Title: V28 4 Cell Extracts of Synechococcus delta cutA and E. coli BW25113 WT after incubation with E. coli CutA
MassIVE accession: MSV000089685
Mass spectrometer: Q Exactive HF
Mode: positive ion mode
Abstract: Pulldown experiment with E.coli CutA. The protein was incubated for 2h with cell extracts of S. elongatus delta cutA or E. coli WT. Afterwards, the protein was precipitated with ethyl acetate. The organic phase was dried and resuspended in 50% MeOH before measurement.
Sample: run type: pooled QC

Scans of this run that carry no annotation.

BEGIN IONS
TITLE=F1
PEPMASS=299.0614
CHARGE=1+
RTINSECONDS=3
73.0473 14
75.0440 3
91.0577 26
93.0546 6
104.0729 2
145.9167 3
227.0408 9
267.0180 5
268.9969 33
274.0818 3
283.0497 22
285.0276 100
299.0621 9
END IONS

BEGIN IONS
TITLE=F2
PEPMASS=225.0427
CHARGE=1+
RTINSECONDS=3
67.8909 1
73.0472 2
91.0580 4
93.0540 1
207.0322 1
209.0108 1
209.0303 4
211.0086 6
225.0419 100
END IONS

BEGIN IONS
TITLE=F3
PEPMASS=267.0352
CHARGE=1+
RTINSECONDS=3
73.0473 57
91.0578 100
211.0272 5
220.0415 13
220.0651 7
225.0417 5
227.0216 10
229.0014 34
247.0115 9
252.9836 20
265.0186 15
267.0343 18
END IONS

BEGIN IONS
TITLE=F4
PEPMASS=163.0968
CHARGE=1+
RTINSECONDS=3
73.0473 33
75.0266 4
91.0578 100
93.0370 9
105.0700 3
114.0735 3
121.0648 3
123.0804 3
135.0803 2
149.0449 11
END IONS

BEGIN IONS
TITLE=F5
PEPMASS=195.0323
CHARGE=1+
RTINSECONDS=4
103.0209 27
167.0553 39
195.0320 100
END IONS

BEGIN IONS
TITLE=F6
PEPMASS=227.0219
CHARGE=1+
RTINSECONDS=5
66.0915 20
134.0461 23
220.2561 100
END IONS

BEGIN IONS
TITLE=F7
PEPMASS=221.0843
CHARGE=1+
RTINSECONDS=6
73.0473 43
75.0266 2
91.0578 100
93.0369 2
221.0845 12
END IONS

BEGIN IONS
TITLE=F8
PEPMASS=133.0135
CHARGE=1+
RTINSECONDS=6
88.0220 100
93.0370 13
93.0545 5
105.0699 27
END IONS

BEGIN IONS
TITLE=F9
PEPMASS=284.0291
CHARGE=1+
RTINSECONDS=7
73.0471 29
75.0445 12
91.0575 37
92.0566 11
93.0543 11
159.0061 9
185.1243 9
226.0436 13
228.0416 12
262.9246 9
267.9983 15
269.9770 100
269.9993 58
271.9560 12
END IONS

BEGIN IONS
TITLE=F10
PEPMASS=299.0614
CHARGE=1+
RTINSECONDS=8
73.0471 11
73.9227 2
75.0439 4
79.9088 3
91.0578 29
93.0544 6
125.1145 3
181.0610 3
221.0576 3
221.0906 4
225.0433 3
227.0399 14
267.0179 4
268.9967 39
283.0492 22
285.0276 100
299.0606 8
END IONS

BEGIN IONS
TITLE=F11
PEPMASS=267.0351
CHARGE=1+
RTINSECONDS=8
50.0364 3
73.0474 64
75.0267 5
81.9252 3
91.0577 100
111.0368 4
211.0273 5
225.0414 5
227.0225 14
229.0016 33
247.0116 9
251.0036 6
252.9832 14
265.0193 17
267.0343 13
END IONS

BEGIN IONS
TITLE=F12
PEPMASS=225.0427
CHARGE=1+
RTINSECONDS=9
73.0472 1
91.0579 4
93.0540 2
207.0332 1
209.0111 1
209.0287 4
211.0085 5
220.0518 4
225.0420 100
END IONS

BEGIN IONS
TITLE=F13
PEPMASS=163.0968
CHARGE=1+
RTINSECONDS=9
73.0473 38
75.0266 4
91.0578 100
93.0370 8
105.0699 2
121.0651 4
135.0804 2
149.0448 12
END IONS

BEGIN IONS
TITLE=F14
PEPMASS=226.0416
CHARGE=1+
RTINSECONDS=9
132.1072 4
226.0423 100
END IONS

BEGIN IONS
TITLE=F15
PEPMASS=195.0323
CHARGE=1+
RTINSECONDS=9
55.0422 25
167.0548 49
195.0318 100
END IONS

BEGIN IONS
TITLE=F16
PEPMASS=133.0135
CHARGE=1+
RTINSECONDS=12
88.0220 100
91.0541 5
93.0368 10
101.0351 3
105.0702 25
END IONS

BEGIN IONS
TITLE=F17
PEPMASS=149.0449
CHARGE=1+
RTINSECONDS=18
55.9007 9
73.0474 61
75.0267 40
91.0579 100
93.0374 61
121.0285 37
121.0390 16
121.0650 13
123.0234 10
131.0323 18
149.0450 68
END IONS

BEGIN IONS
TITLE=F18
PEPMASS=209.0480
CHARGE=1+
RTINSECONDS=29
123.0234 40
124.8621 20
130.1398 19
130.9488 19
135.0235 100
153.0338 29
173.0378 23
201.1514 18
203.9374 67
END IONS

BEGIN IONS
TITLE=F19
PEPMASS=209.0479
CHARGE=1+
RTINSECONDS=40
123.0228 51
135.0229 100
153.0332 29
173.0394 27
185.9272 22
203.9382 67
209.0444 24
END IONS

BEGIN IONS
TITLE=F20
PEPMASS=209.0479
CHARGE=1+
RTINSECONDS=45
84.9927 24
91.9072 24
123.0236 60
135.0232 90
153.0337 53
173.0389 58
203.9378 100
END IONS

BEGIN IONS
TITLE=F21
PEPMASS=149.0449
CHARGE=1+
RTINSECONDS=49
73.0474 48
75.0265 28
75.8831 9
91.0577 85
93.0372 54
93.0698 15
101.0166 8
121.0284 38
121.0385 9
121.0643 10
131.0322 10
143.9786 13
149.0450 100
END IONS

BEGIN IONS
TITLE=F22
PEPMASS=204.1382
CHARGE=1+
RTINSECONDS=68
50.9836 3
79.0953 2
81.0217 3
144.1505 3
161.0833 3
176.1067 11
189.1139 6
204.1380 100
END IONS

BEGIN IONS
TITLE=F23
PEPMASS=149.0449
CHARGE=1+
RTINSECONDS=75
60.0091 8
65.0390 19
70.0073 8
73.0473 45
75.0268 27
91.0578 100
93.0373 41
112.9695 7
114.0732 10
121.0287 43
121.0388 9
133.0147 11
149.0449 69
END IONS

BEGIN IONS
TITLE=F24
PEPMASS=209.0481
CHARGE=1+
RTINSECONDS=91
53.9984 17
123.0233 54
135.0229 100
153.0342 46
161.0400 23
173.0386 33
185.9269 19
203.9383 51
END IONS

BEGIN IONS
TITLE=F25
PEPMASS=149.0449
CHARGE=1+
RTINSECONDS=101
65.0391 17
73.0171 10
73.0473 36
75.0267 27
81.0694 9
91.0579 100
93.0371 54
116.9665 12
121.0286 52
121.0390 16
149.0444 64
END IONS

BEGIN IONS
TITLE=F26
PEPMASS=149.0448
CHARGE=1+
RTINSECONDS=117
65.0392 13
73.0472 49
75.0265 29
91.0577 100
93.0374 57
116.9667 18
121.0286 53
121.0371 12
149.0446 69
END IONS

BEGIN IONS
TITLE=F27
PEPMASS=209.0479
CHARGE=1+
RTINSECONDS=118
85.0854 22
123.0232 64
135.0234 72
153.0339 35
203.9389 100
END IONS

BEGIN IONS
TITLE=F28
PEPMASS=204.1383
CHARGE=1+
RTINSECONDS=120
71.0399 3
95.0612 3
117.9906 3
189.1142 5
204.1382 100
END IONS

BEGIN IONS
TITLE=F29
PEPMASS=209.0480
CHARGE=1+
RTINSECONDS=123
123.0235 35
135.0232 100
153.0333 31
173.0396 30
185.9280 31
203.9388 73
END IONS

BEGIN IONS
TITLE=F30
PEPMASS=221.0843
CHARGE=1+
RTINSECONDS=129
57.0705 3
73.0473 44
91.0578 100
109.1015 4
111.0812 4
121.8629 3
221.0817 11
END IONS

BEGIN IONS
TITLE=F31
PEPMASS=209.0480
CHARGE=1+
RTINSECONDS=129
122.0511 27
123.0230 40
135.0231 74
136.8708 28
153.0336 43
203.9380 100
END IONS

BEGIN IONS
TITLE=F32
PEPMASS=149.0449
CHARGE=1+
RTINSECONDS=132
65.0390 18
66.9247 10
73.0475 54
75.0268 22
91.0578 100
93.0372 49
121.0285 37
136.0010 13
149.0450 62
END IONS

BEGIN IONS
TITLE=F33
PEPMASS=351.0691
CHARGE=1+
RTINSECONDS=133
173.0948 61
205.0843 87
223.7394 6
291.8003 4
351.0688 100
END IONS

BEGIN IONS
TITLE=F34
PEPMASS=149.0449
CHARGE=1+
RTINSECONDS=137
65.0393 19
73.0473 55
75.0265 33
87.8779 11
90.9452 12
91.0580 100
93.0373 58
93.0700 14
121.0285 49
121.0387 12
126.9827 10
149.0449 70
END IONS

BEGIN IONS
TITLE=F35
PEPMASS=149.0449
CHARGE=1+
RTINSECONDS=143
65.0391 12
73.0474 50
75.0267 28
91.0579 100
93.0375 45
103.9637 7
121.0291 49
121.0375 10
149.0448 66
END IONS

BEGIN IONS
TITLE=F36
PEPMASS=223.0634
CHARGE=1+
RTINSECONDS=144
73.0472 3
91.0579 8
107.0606 3
108.0685 10
185.0819 33
186.0898 100
207.0331 4
209.0114 4
END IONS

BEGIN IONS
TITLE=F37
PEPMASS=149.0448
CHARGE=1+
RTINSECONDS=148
73.0473 57
75.0267 37
91.0578 100
93.0372 62
121.0284 38
149.0450 60
END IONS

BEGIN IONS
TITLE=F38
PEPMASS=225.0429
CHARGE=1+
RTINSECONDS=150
77.0878 4
105.0696 6
225.0424 100
END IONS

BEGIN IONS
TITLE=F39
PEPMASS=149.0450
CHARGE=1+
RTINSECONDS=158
65.0392 21
73.0474 42
75.0265 25
91.0578 100
93.0374 70
121.0288 60
121.0373 13
149.0447 78
END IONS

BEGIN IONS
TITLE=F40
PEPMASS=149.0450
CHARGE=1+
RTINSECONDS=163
59.0265 11
71.0731 12
73.0472 47
75.0266 33
79.0560 11
91.0581 100
93.0373 51
93.0704 17
110.0624 12
112.9312 12
121.0285 64
121.0374 13
131.0323 11
149.0448 58
END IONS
